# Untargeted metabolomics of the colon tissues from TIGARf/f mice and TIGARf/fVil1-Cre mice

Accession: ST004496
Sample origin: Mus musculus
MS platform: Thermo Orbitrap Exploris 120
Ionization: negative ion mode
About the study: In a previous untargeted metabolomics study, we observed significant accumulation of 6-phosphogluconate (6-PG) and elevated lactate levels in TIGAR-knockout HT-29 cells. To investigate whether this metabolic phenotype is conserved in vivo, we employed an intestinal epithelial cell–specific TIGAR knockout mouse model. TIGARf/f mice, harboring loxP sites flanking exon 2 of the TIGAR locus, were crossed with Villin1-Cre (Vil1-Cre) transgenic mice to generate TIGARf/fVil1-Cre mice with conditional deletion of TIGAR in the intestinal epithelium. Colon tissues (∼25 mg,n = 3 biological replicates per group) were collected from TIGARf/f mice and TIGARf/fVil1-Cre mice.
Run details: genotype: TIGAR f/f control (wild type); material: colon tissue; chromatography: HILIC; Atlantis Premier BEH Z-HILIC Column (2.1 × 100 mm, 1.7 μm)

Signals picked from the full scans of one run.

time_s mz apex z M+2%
333 628.0561 3.2e6 1 7
333 398.9551 1.5e6 - -
333 124.0074 9.0e5 - -
333 372.0696 4.1e5 - -
333 266.9215 3.5e5 - -
334 470.0468 3.2e6 1 -
334 135.0299 1.3e6 - -
334 180.9000 9.6e5 - -
334 269.9159 7.2e5 - -
334 152.0023 7.0e5 - -
334 195.9921 6.6e5 - -
334 361.0171 6.4e5 - -
334 210.0078 6.2e5 - -
334 179.8921 5.9e5 - -
334 192.8999 4.8e5 - -
334 282.0385 4.3e5 - -
334 141.0170 1.6e6 - -
334 133.0143 6.1e5 - -
334 199.0013 4.9e5 - -
334 798.0539 3.7e5 - -
334 75.0088 8.8e5 - -
334 399.9737 5.4e5 - -
334 648.0960 4.1e5 1 -
334 185.0568 3.1e5 - -
334 111.0088 1.5e6 1 -
334 186.0408 5.6e5 - -
334 163.0248 3.9e5 - -
334 752.1320 3.6e5 - -
334 574.1941 3.3e5 2 -
335 85.0295 4.2e5 - -
335 83.0251 6.9e5 - -
335 194.9058 5.6e5 - -
335 337.0777 3.8e5 - -
335 175.0247 3.5e5 - -
335 117.0195 7.5e5 - -
336 174.0408 1.2e6 1 -
336 274.1045 8.5e5 1 -
336 113.0244 7.2e5 - -
336 530.0680 3.9e5 1 -
336 156.0303 3.6e5 - -
336 239.9618 1.9e6 - -
336 124.0074 1.9e6 - -
336 89.0244 1.8e6 - -
336 251.0036 7.7e5 - -
336 481.0499 1.2e6 1 5
336 101.0244 1.1e6 - -
336 313.0443 3.9e5 - -
336 85.0295 1.5e6 1 -
336 328.9372 1.2e6 1 -
336 459.0307 1.0e6 1 -
336 349.0578 5.0e5 - -
337 303.0530 2.0e6 1 -
337 103.0401 8.5e5 - -
337 302.0567 5.2e5 - -
337 184.9547 3.5e5 - -
337 362.0407 3.2e6 1 45
337 136.0332 2.8e6 - -
337 124.0074 2.7e6 1 7
337 239.9618 2.5e6 1 10
337 136.0074 2.1e6 1 5
337 101.0244 1.0e6 - -
337 367.0684 8.8e5 1 -
337 319.0479 6.1e5 - -
337 217.9798 4.7e5 - -
337 255.9357 3.7e5 - -
337 243.0986 3.1e5 - -
337 437.0334 2.3e6 1 4
337 291.0529 1.1e6 1 -
337 195.9921 9.0e5 - -
337 211.0013 8.2e5 - -
337 172.9547 7.2e5 - -
337 154.0180 5.8e5 - -
337 306.9399 1.1e6 1 -
337 152.0023 1.0e6 - -
337 116.9286 7.2e5 - -
337 456.9925 6.3e5 - -
337 144.9235 3.3e5 - -
338 117.0194 1.2e6 - -
338 137.0342 6.9e5 - -
338 429.0577 6.4e5 - -
338 473.0311 5.5e5 - -
338 88.9880 4.7e5 - -
338 379.0321 3.3e6 1 -
338 307.0478 2.8e6 1 -
338 382.5498 1.4e6 2 -
338 409.0426 1.2e6 1 -
338 279.0526 8.4e5 - -
338 350.0406 8.3e5 1 49
338 445.0190 8.0e5 - -
338 325.0307 7.5e5 - -
338 306.0515 6.9e5 - -
338 411.0585 3.2e5 - -
338 407.0271 3.2e6 1 -
338 425.0374 2.5e6 1 -
338 473.0464 2.4e6 - -
338 569.0801 1.7e6 - -
338 438.9813 1.0e6 - -
338 378.0356 7.8e5 1 43
338 479.9482 6.0e5 - -
338 568.0836 4.5e5 - -
338 424.0409 3.9e5 - -
338 544.0837 3.5e5 - -
338 342.9522 3.4e5 - -
339 254.9912 1.3e6 - -
339 406.0305 8.5e5 1 45
339 766.1078 7.5e5 1 -
339 314.0188 7.5e5 - -
339 375.0693 7.5e5 - -
339 353.0720 5.8e5 - -
339 242.0341 4.8e5 - -
339 413.0249 3.4e5 - -
339 80.9651 3.3e5 - -
339 296.0082 2.6e6 - -
339 280.0132 7.0e5 - -
339 213.0075 5.5e5 - -
339 273.0380 4.8e5 - -
339 312.9774 4.8e5 - -
339 281.0212 3.3e5 - -
339 512.8227 9.8e5 - -
339 182.9969 7.6e5 - -
339 452.1341 3.8e5 - -
339 278.9496 1.7e6 - -
339 316.8691 9.8e5 - -
339 227.0231 6.3e5 - -
339 165.0404 5.9e5 - -
339 436.8277 5.3e5 - -
339 330.8794 4.5e5 - -
339 296.8948 4.1e5 - -
339 232.9024 3.4e5 - -
340 198.9179 2.9e6 - -
340 314.9054 2.4e6 - -
340 292.9235 1.6e6 - -
340 334.8797 1.2e6 - -
340 80.9633 7.5e5 - -
340 111.0088 6.9e5 - -
340 390.8998 6.5e5 - -
340 196.9507 6.1e5 - -
340 254.9133 6.0e5 - -
340 558.9401 5.5e5 - -
340 412.8818 4.2e5 - -
340 260.9392 4.0e5 - -
340 560.9039 3.1e5 - -
340 203.0866 2.5e6 - -
340 201.0710 1.5e6 - -
340 608.9849 9.0e5 - -
340 398.8857 8.1e5 - -
340 202.9323 5.9e5 - -
340 178.8843 4.7e5 - -
340 607.0213 9.7e5 - -
340 580.9220 3.7e5 - -
340 633.1201 1.7e6 1 -
340 509.0440 1.3e6 1 -
340 535.1432 7.7e5 - -
340 322.9939 4.7e5 - -
341 174.9469 8.9e5 - -
341 197.8950 4.5e5 - -
341 753.0787 4.5e5 - -
341 463.9294 4.2e5 - -
341 382.9601 3.9e5 - -
341 236.9027 1.5e6 - -
341 225.0169 1.4e6 - -
341 511.0078 8.3e5 - -
341 138.9802 6.6e5 - -
341 348.9896 6.3e5 - -
341 425.0071 5.6e5 - -
341 203.0822 5.5e5 - -
341 207.9921 3.8e5 - -
341 536.9581 3.3e5 - -
341 460.9629 2.2e6 - -
341 476.9371 3.7e5 - -
341 176.9266 3.5e5 - -
341 473.0464 2.2e6 1 -
341 152.9863 1.5e6 - -
341 731.1344 4.3e5 - -
342 105.0193 1.1e6 - -
342 196.8953 2.2e6 - -
343 585.0769 3.3e6 1 -
343 428.0262 2.6e6 1 -
343 487.0998 2.4e6 1 -
343 298.0238 1.0e6 - -
343 326.9888 9.1e5 - -
343 534.1228 8.0e5 1 -
343 683.0536 6.0e5 - -
343 663.0481 1.8e6 1 -
343 116.0070 1.5e6 - -
343 547.1211 6.8e5 - -
343 336.8874 5.4e5 - -
343 459.0307 5.2e5 - -
343 434.8638 4.2e5 - -
343 520.1072 6.6e5 - -
344 72.9931 2.3e6 - -
344 322.0445 1.7e6 1 -
344 135.0301 1.6e6 - -
344 348.0250 1.3e6 1 50
344 733.0989 9.4e5 1 -
344 711.1171 4.4e5 1 -
344 831.0758 3.9e5 - -
344 635.1219 3.9e5 - -
344 560.1402 1.3e6 1 -
344 238.9770 3.4e5 - -
344 168.9812 1.5e6 - -
344 331.9478 1.1e6 - -
344 277.0371 9.2e5 - -
344 231.0276 7.7e5 - -
344 270.0077 7.5e5 - -
344 159.0105 5.7e5 - -
344 305.0323 5.2e5 - -
345 87.0087 1.2e6 - -
345 290.9814 8.2e5 - -
345 643.9578 4.6e5 - -
345 289.0177 3.9e5 - -
345 545.9809 1.6e6 1 -
345 279.5665 7.5e5 2 -
345 583.1990 1.1e6 2 -
345 685.0065 1.0e6 1 -
345 308.9920 8.6e5 - -
345 854.0544 5.8e5 - -
345 333.0272 4.8e5 - -
345 351.0371 4.6e5 - -
346 463.9777 3.6e5 - -
346 116.9830 1.2e6 - -
346 992.0766 6.7e5 1 -
346 875.0333 4.6e5 1 -
346 402.9945 3.3e6 - -
346 853.0513 2.0e6 - -
346 587.0295 1.4e6 1 -
346 210.0285 1.1e6 - -
346 150.9707 5.3e5 - -
346 448.0037 1.7e6 1 -
346 74.0248 5.4e5 - -
346 323.0286 3.8e5 - -
346 508.0124 3.2e5 1 -
347 105.0193 1.7e6 - -
347 535.0371 1.4e6 - -
347 659.0397 7.2e5 1 -
347 798.0656 3.2e5 - -
347 116.9830 2.0e6 - -
347 112.0517 1.3e6 - -
347 134.0472 8.4e5 1 -
347 637.0576 7.5e5 1 -
347 225.0075 5.4e5 - -
347 494.0416 4.1e5 - -
347 380.0637 3.6e5 - -
347 103.0037 3.4e5 - -
347 192.0180 8.0e5 1 -
347 120.9809 6.0e5 - -
347 358.9471 5.5e5 - -
347 686.0516 5.2e5 - -
347 158.9252 4.1e5 - -
347 421.0639 9.3e5 - -
347 75.0088 8.3e5 - -
347 232.0105 3.8e5 - -
348 210.0285 3.1e6 1 -
348 470.0580 6.6e5 - -
348 289.9949 4.6e5 - -
348 227.0231 4.5e5 - -
348 476.0307 3.9e5 - -
348 519.0520 1.4e6 1 -
348 111.0088 1.0e6 - -
348 409.0428 4.7e5 - -
348 566.1231 3.6e5 1 -
348 298.0698 3.2e5 - -
348 165.0404 7.1e5 - -
348 373.0290 3.7e5 - -
349 219.9781 1.4e6 - -
349 322.0446 1.2e6 - -
349 290.0340 6.9e5 - -
349 241.9601 9.2e5 - -
349 391.0321 6.0e5 - -
349 281.0309 1.3e6 1 -
349 422.0230 4.9e5 - -
349 217.9891 3.7e5 - -
349 303.0129 1.9e6 1 -
349 88.0404 1.3e6 1 -
349 237.9887 6.1e5 - -
349 141.0152 5.6e5 - -
349 444.0316 3.8e5 - -
349 222.0149 3.2e5 - -
350 112.0517 1.2e6 - -
350 259.9707 7.2e5 - -
350 147.0299 4.2e5 - -
350 116.0071 8.1e5 - -
350 85.0043 5.4e5 - -
350 179.0561 5.3e5 - -
350 129.0194 4.8e5 - -
351 134.0472 1.0e6 - -
351 608.0543 7.5e5 1 -
351 457.1002 6.4e5 1 -
351 439.0896 5.6e5 - -
351 112.0517 1.3e6 - -
351 467.0910 7.2e5 1 10
351 467.0348 1.3e6 1 -
351 72.9931 7.2e5 - -
351 565.0120 6.6e5 1 -
351 444.0910 3.9e5 1 -
352 173.0091 7.6e5 - -
352 209.0303 3.6e5 - -
352 261.0381 9.6e5 1 -
352 586.0593 1.5e6 1 5
352 205.0354 6.5e5 1 -
352 125.0244 3.4e5 - -
352 153.0193 4.4e5 1 -
352 236.9880 4.2e5 - -
353 83.0251 6.3e5 - -
353 583.1993 5.5e5 1 -
353 378.9807 3.3e5 - -
353 629.1349 2.8e6 1 5
353 199.0013 5.0e5 - -
353 365.0528 3.7e5 1 -
353 549.0626 3.1e5 1 -
354 337.0011 5.9e5 - -
354 88.0404 1.2e6 - -
354 112.0517 1.2e6 - -
355 362.0501 2.6e6 1 -
355 319.0436 1.0e6 1 -
355 423.0295 3.7e5 - -
356 75.0088 6.5e5 - -
356 141.0169 1.3e6 - -
356 302.0647 3.8e5 - -
356 301.9659 4.5e5 - -
356 71.0139 2.2e6 - -
356 189.0517 1.2e6 - -
356 280.0356 4.8e5 - -
357 96.9696 3.1e6 - -
357 88.0404 1.3e6 - -
357 75.0088 8.0e5 - -
357 791.2780 5.9e5 1 -
357 646.1678 3.9e5 - -
357 89.0244 2.4e6 - -
357 387.1169 1.6e6 1 -
357 165.0405 9.9e5 - -
357 608.2121 9.3e5 1 -
357 122.9853 5.9e5 - -
357 74.0248 6.9e5 - -
357 952.1926 3.5e5 1 -
357 495.1010 3.3e5 1 -
358 189.0517 3.1e6 1 2
358 769.1269 5.6e5 1 8
358 630.1939 4.3e5 - -
358 145.0619 3.4e5 - -
358 221.0602 2.6e6 - -
358 134.0176 1.6e6 - -
358 203.0674 1.0e6 1 -
358 72.9931 7.8e5 - -
358 424.9764 7.4e5 1 -
358 205.0354 4.5e5 1 -
358 118.9986 3.3e5 - -
358 290.0340 5.5e5 - -
358 608.0430 4.7e5 1 -
359 134.0281 3.6e5 - -
359 71.0139 3.2e6 - -
359 165.0405 1.3e6 - -
359 168.9893 1.2e6 - -
359 201.0255 5.1e5 - -
359 330.5751 4.3e5 - -
359 134.0176 1.6e6 - -
359 112.0517 1.2e6 - -
359 662.1572 4.1e5 - -
360 306.0766 7.3e5 1 -
360 132.0303 8.3e5 - -
360 71.0139 2.6e6 - -
360 141.0170 1.4e6 - -
360 179.0561 5.2e5 - -
361 147.0299 5.0e5 - -
362 536.0687 7.0e5 1 7
362 83.0251 5.4e5 - -
362 200.0565 4.3e5 - -
362 96.9696 2.9e6 - -
362 147.0299 4.9e5 - -
362 96.9601 3.8e5 - -
363 480.1556 3.7e5 1 -
363 288.0838 8.3e5 1 -
363 118.9986 3.6e5 - -
363 236.9880 7.9e5 1 -
363 364.0814 4.0e5 1 -
363 205.0354 3.8e5 - -
364 71.0139 1.9e6 - -
364 112.0517 1.1e6 - -
364 111.0088 2.6e6 - -
364 87.0087 6.9e5 - -
364 203.1037 6.8e5 1 -
364 147.0299 5.0e5 - -
364 173.0091 4.2e5 - -
364 165.0404 2.9e6 1 1
364 88.0404 1.1e6 - -
364 135.0299 5.7e5 - -
364 118.9986 4.8e5 - -
364 541.0340 4.4e5 1 -
365 519.0521 2.1e6 1 4
365 358.9471 1.4e6 1 -
365 313.0041 1.1e6 1 -
365 199.0013 9.2e5 1 -
365 209.0303 5.4e5 1 -
365 296.0082 3.9e5 - -
365 196.8948 3.7e5 - -
365 174.9373 4.9e5 - -
365 427.0524 3.1e5 1 -
365 216.9093 7.3e5 - -
365 378.9713 6.8e5 1 -
365 83.0251 5.3e5 - -
